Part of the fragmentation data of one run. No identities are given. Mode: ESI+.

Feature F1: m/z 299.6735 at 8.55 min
Peak m/z   INTENSITY
---------------------
118.920    1693
125.087    1371
136.930    3708
154.942    3628
172.961    2661
180.955    1976
184.072    2661
190.971    1411
210.968    4395
228.980    2864
240.099    2864
253.113    1492
278.884    1331
281.935    1371
282.175    2017
290.903    1331
291.167    8105
299.674    10000

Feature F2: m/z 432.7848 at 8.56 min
Peak m/z   INTENSITY
---------------------
88.042     612
118.921    322
136.930    574
162.946    376
166.057    451
184.072    617
190.962    279
240.098    242
246.996    327
291.171    714
299.678    268
303.182    542
342.312    263
348.007    268
359.212    531
366.304    263
430.296    349
432.786    10000

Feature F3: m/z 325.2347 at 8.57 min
Peak m/z   INTENSITY
---------------------
96.092     436
104.112    753
136.934    475
167.046    462
172.951    687
181.024    423
228.983    700
229.147    462
265.261    436
282.890    502
291.172    1070
292.140    621
292.685    634
297.164    462
300.153    436
301.145    515
323.247    687
325.233    10000

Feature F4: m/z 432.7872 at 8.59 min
Peak m/z   INTENSITY
---------------------
88.041     395
95.088     470
104.107    619
166.054    619
180.959    811
184.072    1388
192.962    630
228.979    512
246.989    470
255.013    416
285.179    555
299.680    897
300.170    512
303.182    1355
342.241    416
359.248    875
390.246    416
432.786    10000

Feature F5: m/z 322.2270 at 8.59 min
Peak m/z   INTENSITY
---------------------
81.070     1521
104.109    1567
109.104    1936
130.999    1659
158.031    1428
211.206    2673
217.127    2258
223.045    2396
228.985    1613
286.252    1428
291.176    1567
292.141    2627
299.676    2028
303.185    3872
303.257    1797
316.770    1475
320.158    1705
322.228    10000

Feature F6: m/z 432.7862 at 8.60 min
Peak m/z   INTENSITY
---------------------
88.033     458
112.991    435
148.049    323
163.017    375
184.077    728
192.955    338
198.964    338
210.970    465
211.836    338
228.976    443
270.042    375
303.185    405
341.231    368
342.237    413
359.244    526
430.302    345
430.775    503
432.787    10000

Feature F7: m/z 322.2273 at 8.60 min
Peak m/z   INTENSITY
---------------------
95.088     1008
98.977     1434
112.033    3062
131.004    1356
133.101    1473
217.126    1550
223.047    3101
243.137    1047
270.128    1279
277.214    1511
280.016    1124
288.690    1202
291.169    1395
291.322    1163
299.675    2751
303.185    2404
309.663    1047
322.227    10000

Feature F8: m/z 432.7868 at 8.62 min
Peak m/z   INTENSITY
---------------------
86.099     724
88.041     861
104.110    833
106.050    1202
136.927    751
139.032    451
154.942    1284
158.098    451
184.074    738
291.178    751
335.206    901
341.239    478
359.250    464
366.289    478
381.235    601
390.751    492
430.326    547
432.788    10000

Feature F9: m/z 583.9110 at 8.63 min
Peak m/z   INTENSITY
---------------------
88.042     666
184.074    1392
190.963    711
282.165    711
341.309    802
359.195    651
359.245    832
415.256    892
432.786    10000
433.286    4041
433.772    1422
434.240    923
458.291    968
477.226    651
495.246    1059
506.358    1649
581.367    1119
582.321    726

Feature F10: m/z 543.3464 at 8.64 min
Peak m/z   INTENSITY
---------------------
86.099     1047
102.058    809
104.109    6147
146.981    1225
154.944    446
184.074    713
341.304    1848
352.655    327
372.248    401
477.233    616
487.280    10000
488.282    2443
506.361    542
513.800    319
514.344    319
524.373    327
540.315    408
543.345    4766

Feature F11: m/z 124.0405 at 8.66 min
Peak m/z   INTENSITY
---------------------
108.953    543
124.040    10000

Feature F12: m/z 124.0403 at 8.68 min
Peak m/z   INTENSITY
---------------------
80.052     580
124.041    10000

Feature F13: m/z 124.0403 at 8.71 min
Peak m/z   INTENSITY
---------------------
99.951     396
107.053    252
124.041    10000

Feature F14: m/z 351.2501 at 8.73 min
Peak m/z   INTENSITY
---------------------
81.073     635
123.115    581
125.130    508
134.009    490
166.006    544
193.101    508
208.137    435
243.211    381
261.220    1343
313.262    399
313.305    708
329.193    454
348.730    726
349.201    671
349.238    908
349.271    435
349.747    563
351.249    10000

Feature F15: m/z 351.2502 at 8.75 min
Peak m/z   INTENSITY
---------------------
99.083     421
121.034    668
149.008    421
151.114    537
161.129    435
172.960    392
175.078    551
190.956    406
197.114    624
230.137    755
261.220    493
311.185    609
312.165    464
335.255    566
348.745    1873
349.250    2191
349.285    740
351.250    10000

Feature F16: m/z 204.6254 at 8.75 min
Peak m/z   INTENSITY
---------------------
81.072     900
82.984     1038
95.085     2769
98.976     1558
119.003    2007
121.106    1558
131.002    3979
131.086    761
146.096    831
149.011    10000
156.045    1349
167.022    4670
178.120    1072
186.103    1142
193.115    5361
194.122    1107
202.122    1937
203.124    1661

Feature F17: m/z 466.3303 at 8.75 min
Peak m/z   INTENSITY
---------------------
98.987     653
127.017    265
135.120    327
140.068    591
155.010    529
161.102    300
180.092    265
294.319    3574
295.319    918
312.328    1306
323.163    265
329.200    282
392.296    671
423.297    441
425.300    980
448.317    618
450.337    1429
466.327    10000

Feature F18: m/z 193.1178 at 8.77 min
Peak m/z   INTENSITY
---------------------
79.054     4864
82.015     5944
120.081    7025
123.127    6758
124.127    10000
131.001    3242
133.071    6485
135.115    6217
146.973    7838
149.011    4053
164.977    8379
167.026    9727
176.147    6485
178.992    4053
186.986    3783

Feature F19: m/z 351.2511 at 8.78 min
Peak m/z   INTENSITY
---------------------
149.009    482
159.121    540
177.008    501
200.107    693
234.895    559
241.214    482
284.184    655
295.191    501
313.162    520
327.954    713
330.202    597
331.163    501
334.286    501
335.258    540
349.233    674
349.296    1041
349.747    751
351.250    10000

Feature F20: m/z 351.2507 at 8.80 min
Peak m/z   INTENSITY
---------------------
87.007     702
112.029    636
121.031    724
143.096    614
149.009    680
152.073    811
179.046    658
198.855    658
204.976    592
205.148    548
237.230    855
263.243    658
279.742    702
319.333    833
348.744    1470
349.269    570
349.726    658
351.252    10000

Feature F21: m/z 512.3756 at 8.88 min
Peak m/z   INTENSITY
---------------------
104.107    671
112.032    628
121.103    576
131.003    680
184.071    473
230.138    1437
293.186    654
311.187    2590
329.199    1945
330.200    1024
331.201    396
341.300    1093
348.241    10000
348.745    5010
349.228    439
349.253    688
367.214    783
510.391    1256

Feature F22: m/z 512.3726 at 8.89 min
Peak m/z   INTENSITY
---------------------
95.085     380
104.109    311
110.901    406
184.075    578
193.116    682
223.050    612
230.135    1087
230.281    354
293.181    397
311.188    1372
329.213    621
341.301    638
348.244    10000
348.747    2908
349.243    1578
385.222    656
510.395    716
512.365    2191

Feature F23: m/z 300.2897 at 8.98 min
Peak m/z   INTENSITY
---------------------
88.041     762
109.103    1622
117.027    662
123.114    563
151.149    1159
154.939    662
179.142    861
212.240    497
218.124    960
223.049    530
238.954    563
240.106    596
262.070    629
282.284    1655
283.264    1655
300.289    10000

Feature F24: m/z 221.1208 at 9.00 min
Peak m/z   INTENSITY
---------------------
79.058     842
108.091    806
131.002    1355
131.086    916
133.098    1025
143.057    1025
149.013    4358
157.100    1062
159.005    732
162.071    806
167.027    806
173.966    696
198.978    659
199.771    769
200.997    842
207.069    916
215.910    952
221.118    10000

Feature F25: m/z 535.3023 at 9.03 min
Peak m/z   INTENSITY
---------------------
104.109    1586
125.003    961
176.994    1990
184.075    4807
195.002    961
236.156    607
245.042    557
269.038    658
326.909    725
337.204    590
341.303    1720
356.226    725
425.737    607
475.349    557
493.254    1063
520.371    961
533.364    1096
535.302    10000

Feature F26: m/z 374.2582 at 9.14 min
Peak m/z   INTENSITY
---------------------
81.071     364
109.104    457
112.029    696
121.103    324
131.001    1442
149.012    1251
167.022    657
206.126    444
223.050    399
243.142    847
245.226    634
263.235    927
319.195    426
337.208    2708
337.271    732
338.208    501
355.217    413
374.258    10000

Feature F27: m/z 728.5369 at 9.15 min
Peak m/z   INTENSITY
---------------------
131.000    248
197.124    135
206.122    192
243.144    493
319.189    179
337.204    867
355.216    123
374.257    3481
374.759    1406
375.259    391
375.763    148
376.253    140
377.266    10000
378.268    1421
551.399    1915
551.901    1299
552.398    383

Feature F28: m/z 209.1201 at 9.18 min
Peak m/z   INTENSITY
---------------------
79.058     2239
91.056     1105
107.091    814
119.002    756
123.049    959
131.001    930
143.999    668
145.000    668
147.112    698
149.014    2006
150.068    2064
151.047    814
167.022    1686
172.103    1948
177.126    872
181.109    2122
190.102    901
209.122    10000

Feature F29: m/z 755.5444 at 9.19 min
Peak m/z   INTENSITY
---------------------
209.121    616
221.119    506
337.205    374
343.192    493
377.267    2761
378.270    501
386.259    1996
386.761    790
398.259    1917
398.759    1050
399.263    314
401.266    10000
402.272    2534
403.277    327
563.402    428
575.399    1127
575.904    642
576.404    663

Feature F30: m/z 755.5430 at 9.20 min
Peak m/z   INTENSITY
---------------------
209.121    524
221.119    392
343.198    323
374.261    575
377.264    3491
378.270    914
386.258    1376
386.759    759
387.261    362
398.256    1730
398.760    909
401.267    10000
402.269    2250
403.271    362
563.897    297
575.399    1215
575.902    779
576.404    424

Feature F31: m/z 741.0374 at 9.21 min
Peak m/z   INTENSITY
---------------------
131.003    872
209.120    2184
337.204    2495
338.207    887
343.196    1066
374.259    4622
374.758    2461
375.265    807
383.245    1761
383.746    1216
384.244    1204
386.258    10000
386.759    4351
387.260    1494
551.898    834
563.397    6211
563.901    4922
564.399    2563

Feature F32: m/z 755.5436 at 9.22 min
Peak m/z   INTENSITY
---------------------
131.003    213
209.121    383
337.200    277
374.258    422
374.759    206
377.266    3267
378.272    470
386.257    814
398.259    1423
398.759    458
399.259    367
401.265    10000
402.270    2406
403.269    362
575.395    892
575.901    690
576.414    266
734.508    273

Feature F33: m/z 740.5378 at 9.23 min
Peak m/z   INTENSITY
---------------------
209.120    1659
263.238    1310
335.166    1057
374.258    5264
374.761    2383
383.245    3245
384.245    1696
386.260    10000
386.760    5645
387.261    1090
409.204    1439
551.405    1713
551.905    1667
560.384    1737
560.881    1163
563.398    7798
563.900    5312
564.403    1451

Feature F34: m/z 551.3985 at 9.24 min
Peak m/z   INTENSITY
---------------------
131.003    674
149.013    565
197.121    982
206.125    869
243.142    461
263.236    526
319.198    638
320.197    226
337.203    2188
337.266    299
338.209    582
355.213    410
374.259    10000
374.759    3889
375.263    1118
376.260    320
394.775    318
551.398    1024

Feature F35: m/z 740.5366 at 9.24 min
Peak m/z   INTENSITY
---------------------
209.119    1063
218.127    1179
337.205    2028
337.276    975
374.258    3967
374.763    1399
382.241    926
382.751    950
383.242    3091
383.750    1121
384.741    1169
386.257    10000
386.761    6782
387.261    1106
551.403    1608
563.399    4888
563.900    4521
564.399    1622

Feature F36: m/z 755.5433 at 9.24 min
Peak m/z   INTENSITY
---------------------
131.002    461
149.013    251
209.123    286
221.124    289
337.202    229
367.189    340
374.261    251
377.266    2688
378.270    776
386.257    845
386.760    435
398.257    1726
398.762    655
401.267    10000
402.273    1962
403.269    334
575.396    1008
575.890    582

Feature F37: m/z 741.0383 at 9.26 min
Peak m/z   INTENSITY
---------------------
131.003    809
209.120    1633
263.238    1080
337.207    1613
343.194    1394
374.259    3708
374.757    2585
375.258    734
383.246    2549
384.245    1245
386.257    10000
386.758    3550
387.263    1288
551.403    713
560.883    697
563.401    6216
563.900    4199
564.400    1256

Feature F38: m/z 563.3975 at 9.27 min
Peak m/z   INTENSITY
---------------------
121.108    524
197.119    798
209.121    1895
337.205    1073
337.276    715
344.191    524
361.217    1085
374.257    2074
374.759    1692
383.245    2039
383.749    1478
384.758    524
386.154    644
386.259    10000
386.757    4255
411.204    1204
412.196    572
563.401    1216

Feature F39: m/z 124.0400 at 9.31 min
Peak m/z   INTENSITY
---------------------
106.074    668
124.040    10000

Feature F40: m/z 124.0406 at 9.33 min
Peak m/z   INTENSITY
---------------------
101.955    435
124.041    10000

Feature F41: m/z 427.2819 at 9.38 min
Peak m/z   INTENSITY
---------------------
109.921    496
120.081    1019
126.025    684
166.086    1340
190.039    563
208.048    737
233.051    482
243.150    469
248.142    1180
278.056    496
337.207    536
369.271    536
374.257    2749
374.756    737
393.226    550
425.265    938
425.309    563
427.283    10000

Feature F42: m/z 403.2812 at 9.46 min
Peak m/z   INTENSITY
---------------------
117.028    398
126.034    409
149.016    330
154.083    295
163.026    284
163.139    341
189.975    261
190.039    284
237.149    318
245.146    398
267.068    454
331.214    557
350.267    557
355.265    364
356.259    364
356.763    273
401.267    1023
403.280    10000

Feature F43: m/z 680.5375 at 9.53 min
Peak m/z   INTENSITY
---------------------
112.031    240
223.049    231
231.144    563
313.205    121
331.217    198
350.259    1666
350.760    825
351.262    217
353.266    10000
354.270    1597
355.273    104
387.242    107
515.398    1344
515.900    789
516.401    308

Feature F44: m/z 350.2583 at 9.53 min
Peak m/z   INTENSITY
---------------------
95.088     506
112.029    1945
121.034    712
131.001    901
149.010    452
223.049    1317
231.143    1172
239.236    1140
240.239    484
257.251    288
295.198    388
313.201    794
313.271    2225
314.278    598
331.215    1315
331.289    912
332.217    552
350.259    10000

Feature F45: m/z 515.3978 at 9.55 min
Peak m/z   INTENSITY
---------------------
112.030    1282
131.003    443
142.027    845
223.047    1081
231.144    2034
232.146    215
295.193    233
313.205    518
331.215    1326
332.217    381
350.204    208
350.258    10000
350.760    3757
351.263    750
352.258    270
370.767    299
387.237    699
515.398    1766

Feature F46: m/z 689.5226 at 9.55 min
Peak m/z   INTENSITY
---------------------
240.129    1010
241.022    1202
313.276    992
350.259    997
353.263    2903
354.269    5249
355.273    4456
356.272    1783
357.748    2086
358.247    5820
358.746    1639
359.245    10000
359.746    5586
360.243    4080
360.746    1343
403.220    1412
479.251    949
524.393    1678

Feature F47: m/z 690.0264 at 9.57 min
Peak m/z   INTENSITY
---------------------
240.132    1318
241.022    1024
353.270    1105
354.269    1838
355.275    2859
356.274    1287
357.745    1055
358.245    1544
358.748    965
359.244    10000
359.744    3921
360.245    3364
361.246    1200
362.256    942
405.217    983
521.398    801
524.383    720
525.381    906

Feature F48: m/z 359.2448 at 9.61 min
Peak m/z   INTENSITY
---------------------
76.022     1190
79.056     1227
95.090     1525
111.103    1152
122.026    10000
146.970    1152
185.987    1561
193.005    1301
209.000    1821
239.130    2081
239.233    4351
240.124    3494
241.014    1747
241.128    1785
241.248    1896
311.177    1487
357.264    1487
359.242    3420

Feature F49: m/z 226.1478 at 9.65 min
Peak m/z   INTENSITY
---------------------
83.088     1229
85.103     1339
95.085     874
98.974     656
116.984    847
131.001    4180
137.014    738
149.013    7104
161.976    984
167.022    4836
168.034    765
185.035    1093
185.116    765
194.124    1503
203.133    7842
212.103    1311
212.132    10000
214.129    901

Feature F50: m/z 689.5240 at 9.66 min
Peak m/z   INTENSITY
---------------------
239.239    1787
313.272    2065
331.281    1425
353.267    5820
354.269    10000
355.271    7539
356.275    3569
358.244    2014
359.244    5186
359.749    1833
360.243    2107
403.215    1448
522.884    1281
523.384    1884
524.386    3621
524.885    2205
525.385    1857
686.516    1337

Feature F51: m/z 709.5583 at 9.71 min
Peak m/z   INTENSITY
---------------------
231.146    196
350.258    205
350.757    172
353.266    10000
354.270    2537
355.272    390
363.263    242
375.264    481
375.771    418
376.776    155
377.264    541
379.282    9897
380.286    2334
381.282    424
528.397    265
528.909    215
540.909    185
541.410    355

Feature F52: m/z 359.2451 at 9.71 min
Peak m/z   INTENSITY
---------------------
81.073     2169
83.088     1694
95.084     1152
109.103    2068
121.102    2034
122.027    4949
123.119    1288
151.146    1390
166.977    1119
195.179    1254
239.232    2203
240.240    1322
247.237    2983
265.253    10000
266.256    1526
339.287    5151
357.192    1187
357.299    1932

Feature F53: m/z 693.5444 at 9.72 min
Peak m/z   INTENSITY
---------------------
112.029    856
223.049    1074
231.144    3049
313.203    703
331.216    1180
339.220    718
350.260    6196
350.760    2747
351.262    817
363.266    9307
363.768    3281
364.270    1252
387.239    737
515.396    2881
515.895    1986
528.405    10000
528.907    6553
529.407    2303

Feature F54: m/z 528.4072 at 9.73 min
Peak m/z   INTENSITY
---------------------
112.029    1818
173.017    635
223.048    1321
231.145    4836
313.206    892
331.219    1647
339.226    652
341.313    952
350.258    3174
350.764    883
351.265    806
363.266    10000
363.770    4253
364.268    1862
383.778    532
387.239    686
526.322    729
528.403    3198

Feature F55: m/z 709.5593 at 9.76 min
Peak m/z   INTENSITY
---------------------
223.050    144
231.143    141
339.220    132
350.257    251
353.266    10000
354.270    1863
355.271    223
363.266    1039
363.769    571
376.273    348
376.775    178
379.282    9189
380.286    1860
381.287    205
528.404    379
528.907    320
541.418    345
541.917    356

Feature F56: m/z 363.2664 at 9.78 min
Peak m/z   INTENSITY
---------------------
81.071     440
113.968    284
131.005    465
149.016    914
151.095    422
203.131    284
223.048    517
231.137    345
269.121    319
304.206    302
313.201    569
321.212    396
331.184    319
331.216    715
339.218    1836
340.225    552
361.267    414
363.267    10000

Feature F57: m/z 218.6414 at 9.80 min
Peak m/z   INTENSITY
---------------------
79.055     787
81.064     674
84.090     1039
95.090     618
97.074     1321
111.123    871
121.103    2191
131.003    2612
134.036    534
135.116    1152
143.106    927
149.011    5757
167.026    3652
177.123    759
207.136    10000
216.133    562
217.103    2444

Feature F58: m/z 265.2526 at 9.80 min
Peak m/z   INTENSITY
---------------------
81.075     533
84.093     645
95.091     622
122.103    600
123.119    555
125.129    467
137.132    533
151.149    533
162.989    444
164.987    511
177.162    400
178.954    356
183.148    489
201.163    489
215.114    533
244.154    1245
247.244    1866
265.250    10000

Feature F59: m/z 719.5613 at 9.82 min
Peak m/z   INTENSITY
---------------------
112.030    1001
223.048    1383
231.141    943
244.150    3301
339.222    1370
363.267    6963
363.768    3669
376.273    10000
376.775    3442
377.277    1348
385.761    978
386.255    903
541.413    9761
541.916    6270
542.420    2332
554.419    2419
554.919    2959
555.426    1494

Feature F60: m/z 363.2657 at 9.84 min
Peak m/z   INTENSITY
---------------------
83.088     429
91.050     414
112.027    1715
131.001    567
149.082    429
155.080    735
212.139    490
217.010    414
223.045    812
231.142    1394
233.138    444
247.102    490
331.212    735
332.218    521
339.213    536
357.242    965
361.162    674
363.268    10000

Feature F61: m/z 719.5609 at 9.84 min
Peak m/z   INTENSITY
---------------------
131.001    784
223.048    2181
231.144    1404
244.147    2096
339.223    2825
361.169    851
363.266    10000
363.769    3330
364.268    1270
376.274    9824
376.778    5820
377.276    1263
386.263    984
541.414    8306
541.915    5986
542.418    1689
554.421    2139
554.923    2017

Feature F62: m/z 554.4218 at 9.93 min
Peak m/z   INTENSITY
---------------------
131.002    437
207.135    228
216.134    220
223.050    258
244.151    1167
265.255    264
321.209    371
339.221    1722
340.224    382
357.233    503
376.275    10000
376.723    231
376.775    4028
377.279    799
378.274    354
395.248    316
396.784    269
554.421    1846

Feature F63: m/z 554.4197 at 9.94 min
Peak m/z   INTENSITY
---------------------
93.073     293
131.001    479
149.012    277
223.049    312
244.154    1368
246.149    233
321.206    759
322.215    241
339.218    2167
340.223    562
341.227    253
357.234    807
376.274    10000
376.775    4595
377.279    1573
395.248    415
413.258    526
554.424    2688

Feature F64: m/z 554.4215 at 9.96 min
Peak m/z   INTENSITY
---------------------
97.103     327
131.003    580
149.012    523
207.129    388
223.048    433
244.149    1356
253.156    512
265.252    309
321.218    704
339.219    2588
340.222    816
343.211    371
357.229    996
376.273    10000
376.775    6377
377.276    535
378.271    287
554.421    3809

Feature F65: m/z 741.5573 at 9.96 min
Peak m/z   INTENSITY
---------------------
243.019    911
247.246    791
265.253    1589
355.195    1074
379.282    5601
380.286    10000
381.287    9336
382.293    2542
385.262    3511
385.763    1554
386.259    1504
411.213    791
413.220    1963
562.412    1151
563.406    1412
563.909    1412
564.408    1427
564.915    798

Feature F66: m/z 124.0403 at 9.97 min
Peak m/z   INTENSITY
---------------------
80.053     618
83.059     713
90.947     475
124.041    10000

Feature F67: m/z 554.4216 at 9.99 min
Peak m/z   INTENSITY
---------------------
149.013    420
149.135    462
202.109    322
207.135    578
223.047    517
244.150    1083
321.210    359
339.222    2883
339.299    316
340.225    578
357.231    1034
376.274    10000
376.773    4861
377.278    1204
377.778    359
378.271    529
395.242    450
554.429    1509

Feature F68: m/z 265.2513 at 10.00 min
Peak m/z   INTENSITY
---------------------
81.071     839
94.074     734
109.101    559
111.078    839
111.118    1783
121.102    629
135.117    804
149.130    1923
211.128    1049
221.154    1119
221.225    979
225.033    559
226.036    664
245.236    1049
246.242    699
248.240    839
265.251    10000

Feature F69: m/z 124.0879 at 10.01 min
Peak m/z   INTENSITY
---------------------
115.964    767
124.089    10000

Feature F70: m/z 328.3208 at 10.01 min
Peak m/z   INTENSITY
---------------------
81.075     424
83.087     583
85.102     883
95.086     565
97.061     512
121.103    477
157.118    583
163.149    583
203.184    459
222.099    601
245.218    406
250.260    495
263.245    742
280.230    442
286.319    300
287.313    353
311.282    831
328.320    10000

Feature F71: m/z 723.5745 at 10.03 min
Peak m/z   INTENSITY
---------------------
339.222    217
367.281    1913
368.286    251
370.275    673
371.282    174
376.270    771
376.776    756
377.280    199
379.282    10000
380.287    2429
381.290    447
542.425    263
548.422    459
548.921    581
549.945    187
554.416    382
554.920    266
721.508    226

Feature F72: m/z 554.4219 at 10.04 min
Peak m/z   INTENSITY
---------------------
112.030    488
121.103    744
149.015    536
207.133    720
244.158    1183
321.216    732
339.222    2598
339.291    939
357.230    1573
375.791    549
376.273    10000
376.774    4597
377.273    1256
379.258    1146
379.767    573
537.998    488
540.992    415
554.422    2805

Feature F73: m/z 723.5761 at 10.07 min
Peak m/z   INTENSITY
---------------------
367.280    1764
369.221    255
370.269    446
370.780    308
376.273    313
377.264    303
377.770    271
379.282    10000
380.284    2306
381.280    250
397.282    239
546.437    276
548.419    1025
548.918    329
554.420    579
554.923    611
685.432    367
686.433    282

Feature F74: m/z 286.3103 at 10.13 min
Peak m/z   INTENSITY
---------------------
85.102     3467
101.060    3333
113.061    4001
148.030    3734
181.090    3068
215.127    4536
223.051    1601
262.167    3333
284.297    10000

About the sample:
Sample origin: Mus musculus
Acquired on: maXis
Strain: C57Bl/6
Time: 11 months
Genotype: Cd8a knockout
Treatment: high-fat diet
Antibiotics: none
Method: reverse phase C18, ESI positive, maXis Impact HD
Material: feces
Health: SI, NASH, obese, CD8KO
Extract: ethanol-water (9:1)
Dataset: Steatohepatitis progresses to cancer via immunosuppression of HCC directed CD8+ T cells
